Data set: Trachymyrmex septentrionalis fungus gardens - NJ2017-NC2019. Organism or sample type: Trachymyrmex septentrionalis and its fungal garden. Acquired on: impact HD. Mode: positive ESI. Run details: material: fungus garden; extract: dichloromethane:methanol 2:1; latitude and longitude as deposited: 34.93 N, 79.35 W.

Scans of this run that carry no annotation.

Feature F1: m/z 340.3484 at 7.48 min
149.111 <8> 153.106 <8> 163.057 <8> 256.251 <50> 296.325 <15> 338.332 <12> 340.349 <999>

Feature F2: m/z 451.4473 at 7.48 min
93.040 <59> 95.057 <63> 97.072 <42> 109.074 <58> 121.078 <49> 123.090 <32> 133.075 <31> 135.091 <52> 187.017 <999> 188.022 <82> 189.143 <32> 205.031 <95> 391.217 <24> 448.385 <32> 449.194 <50> 449.374 <50>

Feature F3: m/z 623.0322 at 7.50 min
289.933 <52> 331.944 <104> 351.952 <88> 353.945 <39> 391.970 <39> 393.964 <213> 395.960 <43> 413.970 <132> 415.967 <117> 455.981 <165> 457.980 <59> 475.989 <174> 477.986 <323> 540.004 <880> 541.007 <97> 558.015 <316> 559.018 <46> 623.031 <999>

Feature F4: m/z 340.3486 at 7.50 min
60.011 <9> 71.053 <7> 85.070 <8> 97.073 <8> 107.058 <9> 135.092 <10> 242.235 <10> 256.251 <26> 257.252 <7> 338.332 <29> 340.349 <999>

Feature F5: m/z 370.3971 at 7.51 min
85.073 <14> 97.035 <17> 144.119 <15> 197.057 <14> 284.998 <21> 312.316 <37> 350.377 <16> 352.385 <187> 353.392 <53> 368.382 <261> 370.396 <999>

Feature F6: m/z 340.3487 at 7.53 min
83.056 <50> 85.072 <38> 97.072 <74> 135.094 <38> 149.108 <40> 256.252 <134> 257.255 <40> 338.273 <64> 338.330 <85> 340.350 <999>

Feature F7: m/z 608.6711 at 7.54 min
95.056 <29> 117.044 <15> 135.092 <21> 296.320 <223> 297.328 <59> 300.317 <25> 349.226 <20> 352.386 <142> 353.388 <53> 356.376 <34> 589.475 <15> 590.661 <62> 591.656 <32> 605.387 <20> 605.478 <59> 606.474 <67> 606.659 <50> 608.671 <999>

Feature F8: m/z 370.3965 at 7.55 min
97.072 <19> 352.385 <246> 353.393 <67> 368.382 <112> 370.396 <999>

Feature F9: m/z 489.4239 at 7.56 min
135.091 <10> 208.187 <15> 411.367 <10> 487.409 <472> 489.424 <999>

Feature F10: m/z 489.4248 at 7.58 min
236.222 <9> 453.380 <7> 487.354 <15> 487.408 <327> 489.425 <999>

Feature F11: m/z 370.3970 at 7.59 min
179.045 <15> 266.984 <14> 352.385 <204> 353.390 <42> 368.383 <101> 368.415 <43> 370.396 <999>

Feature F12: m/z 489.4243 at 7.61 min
95.057 <6> 468.417 <6> 487.357 <12> 487.409 <432> 489.424 <999>
